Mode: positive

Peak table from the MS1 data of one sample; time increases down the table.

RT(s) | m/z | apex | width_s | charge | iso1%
958 | 510.517 | 4.2e1 | 13 | - | -
958 | 574.546 | 4.1e1 | 18 | - | -
958 | 602.571 | 3.9e1 | 12 | - | -
958 | 579.579 | 3.7e1 | 10 | - | -
958 | 690.692 | 3.2e1 | 7 | - | -
958 | 470.481 | 1.4e1 | 7 | - | -
958 | 559.539 | 1.2e1 | 5 | - | -
958 | 124.087 | 1.1e1 | 5 | - | -
958 | 113.965 | 1.1e1 | 7 | - | -
959 | 581.592 | 3.3e1 | 8 | - | -
959 | 605.586 | 3.1e1 | 6 | - | -
959 | 537.525 | 2.7e1 | 4 | - | -
959 | 494.474 | 1.9e1 | 11 | - | -
959 | 653.692 | 1.6e1 | 3 | - | -
959 | 397.304 | 9.1e0 | 7 | - | -
959 | 562.544 | 3.7e1 | 6 | - | -
959 | 716.724 | 1.8e1 | 6 | - | -
959 | 453.799 | 1.2e1 | 5 | - | -
959 | 557.604 | 8.1e0 | 5 | - | -
960 | 634.642 | 4.3e1 | 5 | - | -
960 | 526.544 | 3.6e1 | 8 | - | -
960 | 498.523 | 3.0e1 | 6 | - | -
960 | 586.542 | 2.1e1 | 4 | - | -
960 | 466.396 | 1.0e1 | 5 | - | -
960 | 602.579 | 4.3e1 | 5 | - | -
960 | 596.610 | 4.0e1 | 4 | - | -
960 | 644.617 | 3.6e1 | 11 | - | -
960 | 571.508 | 1.7e1 | 8 | - | -
960 | 105.963 | 1.6e1 | 15 | - | -
960 | 228.207 | 1.5e1 | 4 | - | -
960 | 391.292 | 1.2e1 | 4 | - | -
961 | 644.630 | 3.4e1 | 3 | - | -
961 | 186.994 | 2.8e1 | 3 | - | -
961 | 113.023 | 2.8e1 | 4 | - | -
961 | 702.705 | 1.8e1 | 5 | - | -
961 | 516.458 | 1.3e1 | 8 | - | -
961 | 672.652 | 2.4e1 | 4 | - | -
961 | 241.894 | 1.5e1 | 6 | - | -
961 | 250.186 | 1.3e1 | 5 | - | -
961 | 507.474 | 1.1e1 | 4 | - | -
962 | 588.566 | 3.8e1 | 4 | - | -
962 | 542.576 | 2.2e1 | 7 | - | -
962 | 684.642 | 1.7e1 | 4 | - | -
962 | 643.612 | 1.6e1 | 12 | - | -
962 | 170.102 | 1.2e1 | 6 | - | -
962 | 577.558 | 3.0e1 | 14 | - | -
962 | 715.220 | 2.4e1 | 9 | - | -
962 | 413.284 | 2.2e1 | 4 | - | -
962 | 601.547 | 1.9e1 | 8 | - | -
962 | 720.732 | 1.5e1 | 3 | - | -
962 | 598.642 | 1.4e1 | 5 | - | -
963 | 603.570 | 3.3e1 | 6 | - | -
963 | 145.962 | 2.8e1 | 16 | - | -
963 | 110.022 | 2.6e1 | 17 | - | -
963 | 625.659 | 2.5e1 | 6 | - | -
963 | 539.542 | 2.4e1 | 7 | - | -
963 | 527.535 | 1.9e1 | 4 | - | -
963 | 698.668 | 1.6e1 | 6 | - | -
963 | 101.512 | 1.3e1 | 6 | - | -
963 | 770.761 | 1.0e1 | 4 | - | -
963 | 182.974 | 3.8e1 | 5 | - | -
963 | 591.564 | 3.7e1 | 6 | - | -
963 | 103.961 | 2.4e1 | 14 | - | -
963 | 149.031 | 1.4e1 | 3 | - | -
963 | 533.507 | 1.3e1 | 9 | - | -
963 | 732.734 | 1.3e1 | 3 | - | -
963 | 490.449 | 8.1e0 | 9 | - | -
964 | 512.520 | 3.0e1 | 4 | - | -
964 | 688.684 | 2.6e1 | 4 | - | -
964 | 489.429 | 1.2e1 | 2 | - | -
965 | 581.585 | 3.1e1 | 3 | - | -
965 | 614.573 | 3.0e1 | 5 | - | -
965 | 674.660 | 2.9e1 | 6 | - | -
965 | 273.180 | 2.2e1 | 6 | - | -
965 | 545.488 | 1.3e1 | 3 | - | -
965 | 453.802 | 1.2e1 | 4 | - | -
965 | 101.018 | 1.2e1 | 6 | - | -
965 | 331.213 | 4.1e0 | 4 | - | -
965 | 616.589 | 3.8e1 | 6 | - | -
965 | 522.519 | 3.1e1 | 4 | - | -
965 | 535.507 | 1.8e1 | 3 | - | -
965 | 513.535 | 1.5e1 | 6 | - | -
965 | 732.763 | 1.2e1 | 5 | - | -
965 | 493.473 | 1.1e1 | 4 | - | -
965 | 543.573 | 9.1e0 | 4 | - | -
965 | 696.733 | 7.9e0 | 4 | - | -
966 | 565.560 | 3.7e1 | 3 | - | -
966 | 660.645 | 3.4e1 | 10 | - | -
966 | 586.547 | 2.2e1 | 5 | - | -
966 | 583.609 | 2.1e1 | 8 | - | -
966 | 670.626 | 1.6e1 | 6 | - | -
966 | 142.994 | 1.5e1 | 5 | - | -
966 | 513.524 | 1.4e1 | 6 | - | -
966 | 629.589 | 1.3e1 | 4 | - | -
966 | 621.614 | 3.8e1 | 5 | - | -
966 | 406.339 | 3.4e1 | 9 | - | -
966 | 715.209 | 2.3e1 | 5 | - | -
966 | 496.500 | 2.0e1 | 5 | - | -
966 | 484.500 | 1.8e1 | 4 | - | -
966 | 711.666 | 1.1e1 | 8 | - | -
967 | 624.646 | 3.3e1 | 5 | - | -
967 | 508.500 | 3.1e1 | 5 | - | -
967 | 560.527 | 3.0e1 | 11 | - | -
967 | 569.599 | 2.4e1 | 6 | - | -
967 | 718.763 | 1.6e1 | 4 | - | -
967 | 703.725 | 1.4e1 | 4 | - | -
967 | 530.477 | 1.3e1 | 3 | - | -
967 | 713.673 | 1.0e1 | 4 | - | -
967 | 650.664 | 4.3e1 | 9 | - | -
967 | 526.537 | 3.9e1 | 5 | - | -
967 | 646.629 | 3.7e1 | 7 | - | -
967 | 609.631 | 3.5e1 | 7 | - | -
967 | 637.661 | 2.9e1 | 9 | - | -
967 | 182.198 | 2.3e1 | 11 | - | -
967 | 575.553 | 2.3e1 | 6 | - | -
967 | 173.088 | 6.1e0 | 2 | - | -
968 | 639.651 | 2.8e1 | 4 | - | -
968 | 486.524 | 1.3e1 | 3 | - | -
968 | 217.106 | 1.1e1 | 5 | - | -
968 | 224.992 | 1.0e1 | 4 | - | -
968 | 477.429 | 9.1e0 | 5 | - | -
968 | 631.607 | 2.4e1 | 5 | - | -
968 | 480.466 | 1.8e1 | 5 | - | -
968 | 504.466 | 1.2e1 | 7 | - | -
968 | 471.349 | 6.4e0 | 7 | - | -
969 | 662.676 | 3.5e1 | 7 | - | -
969 | 715.194 | 2.6e1 | 5 | - | -
969 | 112.520 | 1.8e1 | 10 | - | -
969 | 730.710 | 1.8e1 | 4 | - | -
969 | 548.530 | 3.2e1 | 4 | - | -
969 | 678.702 | 3.2e1 | 3 | - | -
969 | 528.561 | 2.1e1 | 7 | - | -
969 | 928.255 | 1.8e1 | 5 | - | -
969 | 705.722 | 1.3e1 | 7 | - | -
969 | 519.487 | 1.2e1 | 5 | - | -
970 | 554.585 | 3.9e1 | 3 | - | -
970 | 688.681 | 2.5e1 | 4 | - | -
970 | 485.508 | 9.1e0 | 4 | - | -
970 | 638.664 | 4.2e1 | 4 | - | -
970 | 551.551 | 3.5e1 | 7 | - | -
970 | 626.652 | 2.3e1 | 5 | - | -
971 | 577.551 | 3.2e1 | 5 | - | -
971 | 588.565 | 3.2e1 | 8 | - | -
971 | 523.506 | 2.1e1 | 3 | - | -
971 | 273.173 | 2.1e1 | 4 | - | -
971 | 487.383 | 1.2e1 | 7 | - | -
971 | 113.973 | 1.1e1 | 3 | - | -
971 | 236.169 | 8.1e0 | 4 | - | -
971 | 140.960 | 7.3e0 | 5 | - | -
971 | 101.011 | 6.1e0 | 4 | - | -
971 | 567.574 | 4.2e1 | 14 | - | -
971 | 690.695 | 3.5e1 | 3 | - | -
971 | 598.640 | 2.7e1 | 4 | - | -
971 | 217.115 | 1.6e1 | 3 | - | -
972 | 624.643 | 3.8e1 | 5 | - | -
972 | 184.990 | 3.5e1 | 5 | - | -
972 | 616.597 | 3.4e1 | 4 | - | -
972 | 672.657 | 3.0e1 | 4 | - | -
972 | 556.590 | 2.6e1 | 3 | - | -
972 | 223.998 | 2.4e1 | 9 | - | -
972 | 654.596 | 1.7e1 | 5 | - | -
972 | 112.524 | 1.4e1 | 10 | - | -
972 | 490.459 | 5.1e0 | 5 | - | -
972 | 614.567 | 3.5e1 | 6 | - | -
972 | 649.657 | 2.6e1 | 4 | - | -
972 | 544.503 | 2.0e1 | 6 | - | -
972 | 284.929 | 1.8e1 | 6 | - | -
972 | 673.647 | 1.6e1 | 2 | - | -
972 | 259.153 | 8.1e0 | 3 | - | -
972 | 100.961 | 7.1e0 | 5 | - | -
973 | 538.542 | 4.4e1 | 26 | - | -
973 | 646.638 | 4.2e1 | 19 | - | -
973 | 624.658 | 3.5e1 | 9 | - | -
973 | 607.618 | 3.2e1 | 5 | - | -
973 | 658.632 | 3.0e1 | 11 | - | -
973 | 508.501 | 2.7e1 | 5 | - | -
973 | 406.344 | 2.4e1 | 5 | - | -
973 | 691.692 | 2.4e1 | 3 | - | -
973 | 103.960 | 2.2e1 | 10 | - | -
973 | 570.608 | 2.0e1 | 6 | - | -
973 | 480.479 | 1.3e1 | 3 | - | -
973 | 110.026 | 1.3e1 | 6 | - | -
973 | 743.686 | 9.1e0 | 3 | - | -
973 | 422.380 | 8.7e0 | 4 | - | -
973 | 650.660 | 4.3e1 | 8 | - | -
973 | 602.585 | 4.1e1 | 6 | - | -
973 | 141.960 | 2.5e1 | 4 | - | -
973 | 686.674 | 2.0e1 | 3 | - | -
973 | 670.649 | 1.9e1 | 4 | - | -
973 | 157.093 | 1.1e1 | 6 | - | -
974 | 143.966 | 3.2e1 | 8 | - | -
974 | 628.587 | 2.9e1 | 4 | - | -
974 | 603.567 | 2.5e1 | 4 | - | -
974 | 523.509 | 1.8e1 | 4 | - | -
974 | 557.579 | 8.1e0 | 4 | - | -
974 | 644.619 | 3.2e1 | 7 | - | -
974 | 646.647 | 3.1e1 | 4 | - | -
974 | 579.582 | 3.0e1 | 5 | - | -
974 | 115.974 | 7.1e0 | 2 | - | -
974 | 156.998 | 7.1e0 | 4 | - | -
975 | 616.586 | 4.4e1 | 10 | - | -
975 | 690.695 | 3.5e1 | 4 | - | -
975 | 674.670 | 3.0e1 | 6 | - | -
975 | 692.715 | 2.0e1 | 4 | - | -
975 | 732.679 | 1.5e1 | 5 | - | -
975 | 555.580 | 1.4e1 | 4 | - | -
975 | 407.338 | 9.1e0 | 4 | - | -
975 | 650.669 | 4.4e1 | 17 | - | -
975 | 575.539 | 2.7e1 | 4 | - | -
975 | 680.700 | 2.4e1 | 6 | - | -
975 | 633.613 | 2.2e1 | 4 | - | -
975 | 611.645 | 2.2e1 | 7 | - | -
975 | 668.649 | 2.0e1 | 5 | - | -
975 | 535.497 | 1.8e1 | 4 | - | -
975 | 659.649 | 1.7e1 | 5 | - | -
975 | 645.603 | 1.6e1 | 6 | - | -
975 | 486.512 | 1.3e1 | 5 | - | -
976 | 617.581 | 2.9e1 | 6 | - | -
976 | 273.179 | 2.0e1 | 9 | - | -
976 | 598.636 | 1.8e1 | 4 | - | -
976 | 740.711 | 1.0e1 | 4 | - | -
976 | 495.481 | 9.1e0 | 4 | - | -
976 | 124.090 | 9.1e0 | 10 | - | -
976 | 602.564 | 3.9e1 | 10 | - | -
976 | 534.512 | 2.7e1 | 13 | - | -
976 | 521.495 | 1.8e1 | 5 | - | -
976 | 545.508 | 1.3e1 | 4 | - | -
977 | 644.607 | 3.1e1 | 13 | - | -
977 | 609.628 | 3.0e1 | 3 | - | -
977 | 663.668 | 2.6e1 | 4 | - | -
977 | 520.495 | 2.3e1 | 3 | - | -
977 | 111.524 | 2.3e1 | 11 | - | -
977 | 927.262 | 2.1e1 | 6 | - | -
977 | 728.702 | 1.5e1 | 4 | - | -
977 | 660.649 | 3.4e1 | 3 | - | -
977 | 676.686 | 3.2e1 | 4 | - | -
977 | 651.676 | 2.2e1 | 4 | - | -
977 | 565.567 | 2.1e1 | 4 | - | -
977 | 112.115 | 5.1e0 | 6 | - | -
978 | 184.997 | 3.7e1 | 6 | - | -
978 | 539.554 | 3.0e1 | 6 | - | -
978 | 563.550 | 2.6e1 | 4 | - | -
978 | 549.529 | 2.4e1 | 4 | - | -
978 | 654.624 | 2.0e1 | 3 | - | -
978 | 750.793 | 8.1e0 | 8 | - | -
978 | 413.276 | 2.0e1 | 7 | - | -
978 | 186.990 | 1.4e1 | 8 | - | -
979 | 607.604 | 4.1e1 | 6 | - | -
979 | 672.644 | 2.6e1 | 6 | - | -
979 | 573.505 | 1.8e1 | 5 | - | -
979 | 136.028 | 1.4e1 | 8 | - | -
979 | 519.479 | 1.2e1 | 5 | - | -
979 | 656.613 | 2.4e1 | 6 | - | -
979 | 690.709 | 2.4e1 | 3 | - | -
979 | 586.560 | 2.0e1 | 8 | - | -
979 | 685.642 | 1.9e1 | 7 | - | -
980 | 600.566 | 2.8e1 | 2 | - | -
980 | 614.579 | 2.7e1 | 8 | - | -
980 | 704.709 | 2.4e1 | 4 | - | -
980 | 601.550 | 1.8e1 | 4 | - | -
980 | 545.488 | 1.4e1 | 4 | - | -
980 | 541.579 | 1.4e1 | 3 | - | -
980 | 146.984 | 3.4e1 | 9 | - | -
980 | 617.593 | 2.3e1 | 6 | - | -
980 | 339.345 | 1.2e1 | 6 | - | -
980 | 162.910 | 6.1e0 | 4 | - | -
981 | 182.200 | 2.8e1 | 7 | - | -
981 | 141.965 | 2.6e1 | 10 | - | -
981 | 702.701 | 2.1e1 | 7 | - | -
981 | 245.892 | 1.2e1 | 6 | - | -
981 | 502.418 | 9.1e0 | 5 | - | -
981 | 445.344 | 7.1e0 | 4 | - | -
981 | 664.675 | 4.4e1 | 5 | - | -
981 | 522.508 | 3.4e1 | 6 | - | -
981 | 603.565 | 2.8e1 | 5 | - | -
981 | 517.469 | 1.4e1 | 4 | - | -
981 | 453.800 | 1.2e1 | 9 | - | -
981 | 310.321 | 1.0e1 | 6 | - | -
981 | 472.511 | 7.1e0 | 5 | - | -
982 | 577.553 | 2.9e1 | 4 | - | -
982 | 663.681 | 2.2e1 | 4 | - | -
982 | 142.103 | 1.1e1 | 9 | - | -
982 | 557.481 | 9.1e0 | 7 | - | -
982 | 567.571 | 3.3e1 | 6 | - | -
982 | 660.659 | 3.2e1 | 4 | - | -
982 | 223.997 | 1.6e1 | 10 | - | -
982 | 732.743 | 1.3e1 | 4 | - | -
982 | 141.999 | 1.1e1 | 6 | - | -
983 | 576.563 | 4.4e1 | 13 | 1 | 53
983 | 658.631 | 3.5e1 | 6 | - | -
983 | 527.544 | 1.6e1 | 4 | - | -
983 | 632.625 | 3.7e1 | 3 | - | -
983 | 581.595 | 3.2e1 | 7 | - | -
983 | 506.482 | 1.5e1 | 17 | - | -
983 | 519.452 | 1.2e1 | 4 | - | -
983 | 557.604 | 1.0e1 | 4 | - | -
984 | 660.650 | 3.5e1 | 3 | - | -
984 | 510.513 | 3.3e1 | 8 | - | -
984 | 565.563 | 2.7e1 | 4 | - | -
984 | 586.542 | 2.4e1 | 10 | - | -
984 | 633.638 | 2.0e1 | 4 | - | -
984 | 102.091 | 1.6e1 | 3 | - | -
984 | 504.460 | 1.4e1 | 7 | - | -
984 | 105.961 | 1.3e1 | 25 | - | -
984 | 149.029 | 1.3e1 | 6 | - | -
984 | 837.607 | 1.0e1 | 4 | - | -
984 | 550.543 | 4.3e1 | 13 | - | -
984 | 591.570 | 3.2e1 | 7 | - | -
984 | 638.220 | 2.6e1 | 6 | - | -
984 | 141.004 | 2.0e1 | 6 | - | -
984 | 653.690 | 1.5e1 | 4 | - | -
984 | 129.994 | 9.1e0 | 7 | - | -
985 | 610.627 | 4.3e1 | 3 | - | -
985 | 146.988 | 4.1e1 | 5 | - | -
985 | 540.567 | 3.2e1 | 5 | - | -
985 | 143.968 | 3.1e1 | 4 | - | -
985 | 553.558 | 2.8e1 | 14 | - | -
985 | 730.743 | 1.4e1 | 4 | - | -
985 | 579.581 | 3.9e1 | 7 | - | -
985 | 662.659 | 3.2e1 | 9 | - | -
985 | 630.614 | 3.0e1 | 8 | - | -
985 | 588.566 | 3.0e1 | 4 | - | -
985 | 635.644 | 2.8e1 | 5 | - | -
985 | 569.601 | 2.5e1 | 5 | - | -
985 | 629.586 | 1.9e1 | 4 | - | -
985 | 111.528 | 1.3e1 | 8 | - | -
985 | 543.477 | 1.2e1 | 3 | - | -
985 | 487.386 | 1.2e1 | 9 | - | -
986 | 574.537 | 3.2e1 | 7 | - | -
986 | 656.611 | 2.2e1 | 3 | - | -
986 | 640.230 | 1.4e1 | 6 | - | -
986 | 355.292 | 1.1e1 | 4 | - | -
986 | 265.971 | 6.1e0 | 3 | - | -
986 | 571.502 | 1.7e1 | 5 | - | -
986 | 643.612 | 1.6e1 | 4 | - | -
986 | 484.479 | 1.6e1 | 8 | - | -
986 | 733.733 | 1.3e1 | 3 | - | -
986 | 301.172 | 1.2e1 | 3 | - | -
987 | 596.608 | 3.7e1 | 7 | - | -
987 | 605.588 | 3.3e1 | 3 | - | -
987 | 498.511 | 1.9e1 | 6 | - | -
987 | 680.728 | 1.9e1 | 5 | - | -
987 | 549.504 | 2.4e1 | 6 | - | -
987 | 512.517 | 2.3e1 | 3 | - | -
987 | 533.505 | 1.9e1 | 3 | - | -
987 | 677.696 | 1.8e1 | 3 | - | -
987 | 102.096 | 1.6e1 | 5 | - | -
987 | 732.707 | 1.5e1 | 6 | - | -
987 | 505.452 | 9.1e0 | 4 | - | -
988 | 603.578 | 3.4e1 | 12 | - | -
988 | 616.587 | 3.4e1 | 14 | - | -
988 | 658.618 | 2.6e1 | 5 | - | -
988 | 546.501 | 1.9e1 | 7 | - | -
988 | 696.622 | 1.7e1 | 5 | - | -
988 | 528.555 | 1.4e1 | 6 | - | -
988 | 526.435 | 1.3e1 | 4 | - | -
988 | 184.992 | 3.3e1 | 10 | - | -
988 | 472.492 | 7.1e0 | 4 | - | -
989 | 647.631 | 2.8e1 | 4 | - | -
989 | 569.586 | 1.9e1 | 4 | - | -
989 | 339.360 | 1.5e1 | 4 | - | -
989 | 626.213 | 1.2e1 | 6 | - | -
989 | 737.612 | 8.1e0 | 4 | - | -
989 | 709.736 | 7.6e0 | 6 | - | -
989 | 582.600 | 4.1e1 | 10 | - | -
989 | 716.719 | 1.5e1 | 7 | - | -
989 | 170.106 | 1.4e1 | 6 | - | -
989 | 745.557 | 5.1e0 | 4 | - | -
990 | 536.534 | 3.5e1 | 8 | - | -
990 | 581.601 | 3.2e1 | 7 | - | -
990 | 510.501 | 2.4e1 | 8 | - | -
990 | 496.487 | 1.9e1 | 4 | - | -
990 | 670.632 | 1.7e1 | 3 | - | -
990 | 682.633 | 1.3e1 | 6 | - | -
990 | 759.235 | 9.1e0 | 4 | - | -
990 | 660.660 | 3.3e1 | 4 | - | -
990 | 591.578 | 3.0e1 | 14 | - | -
990 | 406.341 | 1.9e1 | 7 | - | -
991 | 554.570 | 4.1e1 | 5 | - | -
991 | 664.688 | 3.3e1 | 9 | - | -
991 | 522.520 | 2.5e1 | 7 | - | -
991 | 534.508 | 2.1e1 | 3 | - | -
991 | 598.537 | 1.9e1 | 4 | - | -
991 | 583.609 | 1.6e1 | 4 | - | -
991 | 324.344 | 3.8e1 | 4 | - | -
991 | 602.575 | 3.6e1 | 6 | - | -
991 | 103.964 | 2.4e1 | 11 | - | -
991 | 508.493 | 2.2e1 | 7 | - | -
991 | 563.558 | 2.1e1 | 8 | - | -
991 | 525.532 | 1.8e1 | 5 | - | -
991 | 310.315 | 6.1e0 | 6 | - | -
992 | 644.624 | 3.1e1 | 5 | - | -
992 | 610.629 | 3.0e1 | 8 | - | -
992 | 565.569 | 2.7e1 | 7 | - | -
992 | 171.156 | 1.5e1 | 4 | - | -
992 | 453.793 | 1.1e1 | 5 | - | -
992 | 499.505 | 8.1e0 | 4 | - | -
992 | 478.450 | 7.1e0 | 4 | - | -
992 | 576.554 | 3.8e1 | 3 | - | -
992 | 638.670 | 3.1e1 | 7 | - | -
